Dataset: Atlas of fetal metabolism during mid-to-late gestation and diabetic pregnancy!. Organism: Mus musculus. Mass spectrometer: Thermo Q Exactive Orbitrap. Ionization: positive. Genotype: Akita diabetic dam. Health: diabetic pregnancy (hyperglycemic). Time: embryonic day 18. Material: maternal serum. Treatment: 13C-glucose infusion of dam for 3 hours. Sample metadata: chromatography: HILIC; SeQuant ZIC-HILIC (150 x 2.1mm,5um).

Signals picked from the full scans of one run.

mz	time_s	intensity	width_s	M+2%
270.893	960	1.1e4	18	-
402.014	960	1.1e4	21	-
163.029	960	9.7e3	84	-
396.873	960	9.5e3	18	-
424.022	960	8.6e3	28	-
121.019	960	7.1e3	49	-
542.855	963	8.3e3	14	-
124.039	963	5.2e3	158	-
392.286	966	7.7e3	209	-
174.148	966	5.3e3	120	-
142.005	970	3.0e4	72	-
81.017	970	7.3e3	220	-
168.968	976	1.3e5	13	-
256.058	976	6.5e4	121	-
948.762	976	3.1e4	23	-
168.936	980	1.2e5	26	-
140.971	980	8.9e4	63	-
212.032	980	6.0e4	26	-
979.763	980	5.7e4	20	-
707.808	980	4.7e4	20	-
168.953	983	1.8e5	32	-
128.942	983	1.7e5	19	-
811.800	983	1.5e5	20	-
853.791	983	1.1e5	23	-
937.772	983	8.5e4	20	-
104.008	983	8.4e4	29	-
168.960	983	8.4e4	16	-
296.972	983	8.4e4	26	-
696.817	983	8.0e4	20	-
168.974	983	7.9e4	16	-
128.966	983	7.7e4	16	-
168.914	983	7.7e4	19	-
915.790	983	5.9e4	23	-
928.754	983	5.8e4	23	-
206.943	983	5.7e4	57	-
296.778	983	5.0e4	16	-
717.329	983	4.6e4	20	-
84.963	983	3.9e4	19	-
790.319	983	3.2e4	16	-
749.799	983	2.5e4	20	-
674.836	986	3.8e5	16	-
358.892	986	3.8e5	23	-
663.845	986	3.7e5	19	-
486.838	986	3.5e5	19	-
105.042	986	3.1e5	29	-
822.791	986	3.0e5	19	-
590.854	986	3.0e5	19	-
968.773	986	2.9e5	19	-
552.808	986	2.9e5	23	-
530.827	986	2.7e5	23	-
705.836	986	2.7e5	19	-
579.863	986	2.6e5	19	-
698.790	986	2.5e5	19	-
147.998	986	2.5e5	32	-
946.792	986	2.2e5	23	-
643.836	986	2.2e5	19	-
758.818	986	2.1e5	23	-
906.773	986	2.1e5	19	-
601.845	986	2.0e5	19	-
685.827	986	1.9e5	19	-
747.827	986	1.8e5	19	-
537.872	986	1.7e5	16	-
769.809	986	1.7e5	26	-
727.818	986	1.7e5	23	-
789.818	986	1.7e5	16	-
636.791	986	1.6e5	19	-
842.800	986	1.4e5	26	-
760.791	986	1.2e5	23	-
314.901	986	1.1e5	19	-
831.809	986	1.1e5	13	-
782.772	986	1.0e5	23	-
190.953	986	9.7e4	23	-
70.316	986	9.5e4	19	-
484.893	986	9.4e4	26	-
506.872	986	9.2e4	23	-
186.956	986	9.2e4	23	-
528.854	986	8.9e4	13	-
517.863	986	8.8e4	19	-
895.782	986	8.8e4	23	-
612.836	986	8.7e4	19	-
864.780	986	8.7e4	20	-
990.755	986	8.3e4	16	-
317.915	986	8.0e4	16	-
209.972	986	7.4e4	19	-
592.801	986	7.4e4	19	-
658.771	986	7.1e4	13	-
79.647	986	6.7e4	19	-
623.826	986	6.7e4	10	-
759.319	986	6.6e4	16	-
475.872	986	6.2e4	26	-
398.884	986	6.2e4	16	-
675.337	986	6.1e4	16	-
633.346	986	6.0e4	19	-
77.205	986	5.7e4	19	-
664.347	986	5.5e4	19	-
706.337	986	5.1e4	13	-
413.872	986	5.0e4	16	-
844.772	986	4.8e4	20	-
728.318	986	4.7e4	13	-
801.311	986	4.7e4	16	-
539.845	986	4.7e4	16	-
780.799	986	4.5e4	23	-
686.328	986	4.3e4	20	-
72.758	986	4.3e4	16	-
957.781	986	4.1e4	16	-
145.980	986	4.1e4	23	-
86.536	986	3.9e4	13	-
273.951	986	3.8e4	23	-
379.915	986	3.8e4	13	-
770.309	986	3.7e4	16	-
107.001	986	3.7e4	16	-
420.865	986	3.5e4	13	-
212.969	986	3.5e4	16	-
354.894	986	3.1e4	16	-
286.927	986	3.1e4	16	-
171.099	986	3.1e4	23	-
106.973	986	3.0e4	23	-
875.772	986	2.9e4	16	-
98.309	986	2.9e4	13	-
74.229	986	2.7e4	13	-
938.274	986	2.5e4	16	-
634.820	986	2.4e4	16	-
128.957	989	3.1e5	23	-
614.809	989	2.8e5	19	-
862.809	989	2.7e5	23	-
128.933	989	2.1e5	19	-
128.944	989	2.0e5	19	-
211.951	989	2.0e5	26	-
234.820	989	1.8e5	23	-
128.960	989	1.8e5	23	-
559.854	989	1.7e5	19	-
926.782	989	1.4e5	26	-
234.904	989	1.0e5	26	-
720.772	989	9.2e4	19	-
274.787	989	8.6e4	23	-
873.799	989	8.5e4	23	-
296.934	989	7.5e4	13	-
168.957	989	7.5e4	19	-
622.356	989	7.0e4	16	-
580.365	989	6.1e4	13	-
168.978	989	5.6e4	19	-
234.894	989	5.4e4	13	-
804.754	989	5.3e4	16	-
274.813	989	4.6e4	19	-
497.853	989	4.4e4	16	-
180.963	989	4.2e4	26	-
380.822	989	4.1e4	16	-
88.978	989	3.8e4	16	-
378.878	989	3.8e4	19	-
917.763	989	3.7e4	16	-
169.979	989	3.6e4	13	-
82.027	989	2.4e4	20	-
128.964	993	2.1e5	23	-
168.920	993	2.1e5	29	-
168.954	993	1.9e5	26	-
128.940	993	1.5e5	19	-
682.823	993	1.4e5	13	-
128.945	993	1.2e5	29	-
629.841	993	1.1e5	13	-
671.831	993	1.0e5	13	-
724.813	993	9.6e4	13	-
713.823	993	9.4e4	13	-
755.814	993	9.2e4	9	-
234.875	993	9.1e4	26	-
168.962	993	9.0e4	16	-
735.804	993	7.7e4	16	-
587.849	993	7.5e4	19	-
274.893	993	6.3e4	23	-
127.969	993	6.1e4	26	-
296.858	993	4.9e4	26	-
234.943	993	4.6e4	16	-
124.097	993	3.4e4	718	-
318.833	993	2.7e4	23	-
128.993	996	3.4e5	29	-
732.801	996	3.3e5	16	-
710.819	996	2.9e5	16	-
462.818	996	2.4e5	19	-
816.783	996	2.1e5	16	-
670.801	996	2.0e5	16	-
900.765	996	1.5e5	13	-
794.801	996	1.5e5	16	-
754.783	996	1.1e5	19	-
692.783	996	1.1e5	16	-
234.824	996	8.3e4	26	-
984.746	996	7.6e4	13	-
630.784	996	7.0e4	19	-
714.765	996	6.5e4	16	-
922.746	996	5.9e4	13	-
556.850	996	5.7e4	16	-
878.782	996	5.0e4	13	-
962.764	996	5.0e4	13	-
721.809	996	3.7e4	13	-
228.950	996	2.9e4	54	-
440.837	999	3.2e5	19	-
586.819	999	2.2e5	19	-
524.819	999	1.6e5	16	-
144.920	999	1.2e5	23	-
608.800	999	1.1e5	16	-
502.810	999	8.0e4	16	-
568.781	999	7.2e4	13	-
546.801	999	7.0e4	19	-
250.932	999	6.7e4	36	-
566.836	999	6.1e4	13	-
358.852	999	5.6e4	16	-
136.021	999	5.5e4	300	-
184.912	999	5.4e4	19	-
374.865	999	4.2e4	13	-
144.880	1002	3.0e5	19	-
144.909	1002	2.7e5	13	-
664.792	1002	2.7e5	16	-
412.821	1002	2.3e5	19	-
748.775	1002	1.8e5	16	-
726.793	1002	1.8e5	16	-
224.912	1002	1.7e5	29	-
478.792	1002	1.6e5	19	-
144.948	1002	1.4e5	27	-
602.792	1002	1.4e5	16	-
686.774	1002	1.2e5	16	-
832.756	1002	1.2e5	13	-
540.792	1002	8.5e4	16	-
916.740	1002	7.3e4	16	-
708.757	1002	7.1e4	13	-
810.774	1002	6.6e4	16	-
624.774	1002	6.1e4	16	-
770.756	1002	6.1e4	19	-
932.712	1002	5.0e4	16	-
78.937	1002	4.1e4	30	-
270.899	1002	3.8e4	19	-
414.819	1002	2.9e4	13	-
580.811	1005	3.8e5	19	15
496.829	1005	3.4e5	23	-
434.829	1005	3.0e5	23	-
642.811	1005	2.5e5	19	-
518.811	1005	2.3e5	19	-
456.810	1005	1.7e5	19	-
428.795	1005	1.2e5	20	-
764.749	1005	1.2e5	16	-
742.766	1005	1.1e5	20	-
184.985	1005	8.3e4	29	-
848.731	1005	8.2e4	16	-
184.911	1005	7.9e4	23	-
498.827	1005	6.2e4	16	-
374.826	1005	6.0e4	20	-
730.740	1005	5.2e4	23	-
666.791	1005	4.5e4	13	-
724.730	1005	4.4e4	16	-
826.748	1005	4.4e4	13	-
436.826	1005	3.5e4	16	-
536.782	1005	2.7e4	20	-
746.713	1005	2.4e4	23	-
596.784	1009	3.1e5	23	16
144.945	1009	2.7e5	29	-
80.954	1009	2.7e5	36	-
512.803	1009	2.4e5	20	-
284.875	1009	2.4e5	23	-
388.802	1009	2.1e5	23	-
680.766	1009	1.9e5	20	-
450.802	1009	1.7e5	23	-
144.974	1009	1.7e5	30	-
658.784	1009	1.6e5	20	-
246.881	1009	1.6e5	27	-
160.922	1009	1.4e5	20	-
534.784	1009	1.2e5	23	-
472.784	1009	9.5e4	23	-
702.748	1009	9.3e4	16	-
494.766	1009	8.8e4	23	-
618.766	1009	8.4e4	20	-
160.892	1009	8.1e4	20	-
758.740	1009	7.2e4	23	-
184.946	1009	7.1e4	26	-
144.919	1009	6.5e4	29	-
392.862	1009	6.2e4	23	-
718.723	1009	6.0e4	20	-
514.801	1009	5.4e4	20	-
556.766	1009	5.4e4	20	-
476.845	1009	5.1e4	16	-
682.765	1009	4.8e4	16	-
78.964	1009	4.7e4	16	-
200.923	1009	4.7e4	20	-
452.800	1009	4.7e4	17	-
802.703	1009	4.6e4	20	-
200.818	1009	3.9e4	20	-
842.721	1009	3.2e4	23	-
656.721	1009	3.1e4	17	-
590.776	1012	3.1e5	23	-
144.907	1012	2.4e5	20	-
490.821	1012	2.4e5	23	-
612.758	1012	2.1e5	23	28
79.990	1012	1.7e5	27	-
144.933	1012	1.3e5	23	-
528.776	1012	1.3e5	23	-
324.829	1012	1.2e5	23	-
674.758	1012	1.1e5	20	-
308.881	1012	1.1e5	27	-
368.818	1012	1.1e5	23	-
780.722	1012	9.8e4	20	-
222.901	1012	9.4e4	27	-
404.776	1012	8.9e4	23	-
466.776	1012	8.7e4	20	-
160.954	1012	8.0e4	30	-
124.943	1012	7.2e4	33	-
634.739	1012	7.1e4	17	-
864.704	1012	6.3e4	20	-
510.740	1012	6.0e4	20	-
492.819	1012	5.8e4	23	-
880.678	1012	5.4e4	20	-
300.849	1012	5.4e4	23	-
488.758	1012	5.2e4	20	-
152.972	1012	5.1e4	30	-
444.769	1012	5.0e4	20	-
240.885	1012	4.2e4	27	-
160.928	1012	4.1e4	20	-
660.783	1012	4.0e4	20	-
782.721	1012	3.7e4	13	-
144.937	1012	3.5e4	17	-
676.757	1012	3.4e4	17	-
948.684	1012	3.3e4	23	-
572.739	1012	3.1e4	17	-
650.713	1012	3.1e4	23	-
964.658	1012	2.6e4	20	-
406.774	1012	2.4e4	20	-
798.693	1012	2.3e4	17	-
160.890	1012	2.0e4	27	-
96.928	1015	3.6e5	36	-
360.812	1015	3.0e5	23	-
218.865	1015	2.8e5	27	-
406.839	1015	2.7e5	23	-
444.794	1015	2.6e5	23	-
382.794	1015	2.2e5	23	-
338.805	1015	1.7e5	23	-
606.750	1015	1.4e5	23	-
506.795	1015	1.4e5	23	-
696.740	1015	1.2e5	23	-
422.812	1015	1.1e5	23	-
324.854	1015	1.1e5	23	-
592.775	1015	1.1e5	23	-
112.980	1015	1.0e5	33	-
140.917	1015	1.0e5	33	-
232.841	1015	9.8e4	27	-
628.732	1015	9.6e4	23	-
362.810	1015	8.2e4	20	-
460.768	1015	8.0e4	23	-
446.792	1015	7.7e4	23	-
164.897	1015	7.7e4	30	-
712.714	1015	7.5e4	27	-
796.696	1015	7.4e4	23	-
550.758	1015	6.8e4	23	-
408.836	1015	6.2e4	20	-
384.792	1015	6.1e4	23	-
180.871	1015	5.7e4	23	-
608.749	1015	5.5e4	20	-
698.738	1015	5.0e4	20	-
508.793	1015	4.7e4	20	-
340.802	1015	4.6e4	20	-
774.713	1015	4.5e4	20	-
734.696	1015	4.5e4	23	-
78.963	1015	4.2e4	30	-
530.775	1015	4.2e4	17	-
78.938	1015	3.9e4	30	-
630.731	1015	3.6e4	20	-
424.810	1015	3.6e4	23	-
176.900	1015	3.5e4	27	-
812.670	1015	3.5e4	30	-
728.688	1015	3.4e4	30	-
714.713	1015	3.4e4	17	-
200.969	1015	3.4e4	27	-
818.677	1015	3.3e4	20	-
94.940	1015	2.9e4	27	-
222.916	1015	2.9e4	30	-
94.905	1015	2.9e4	30	-
566.731	1015	2.9e4	20	-
468.774	1015	2.7e4	17	-
635.771	1015	2.5e4	27	-
504.731	1015	2.5e4	23	-
162.921	1015	2.5e4	20	-
552.756	1015	2.4e4	20	-
220.863	1015	2.4e4	24	-
286.834	1015	2.2e4	17	-
706.704	1015	2.1e4	20	-
526.713	1015	2.1e4	20	-
692.730	1015	1.9e4	20	-
276.830	1019	2.0e5	23	-
160.878	1019	1.5e5	33	-
338.830	1019	1.3e5	23	-
300.810	1019	1.3e5	23	-
160.955	1019	1.2e5	23	-
238.875	1019	9.9e4	27	-
278.829	1019	6.4e4	27	-
522.768	1019	5.9e4	20	-
376.786	1019	5.6e4	23	-
690.732	1019	5.6e4	20	-
314.786	1019	4.9e4	20	-
544.750	1019	4.8e4	23	-
398.768	1019	4.5e4	20	-
622.724	1019	4.3e4	17	-
340.828	1019	3.9e4	23	-
78.975	1019	3.7e4	27	-
354.778	1019	3.6e4	17	-
644.706	1019	3.4e4	20	-
438.786	1019	3.4e4	17	-
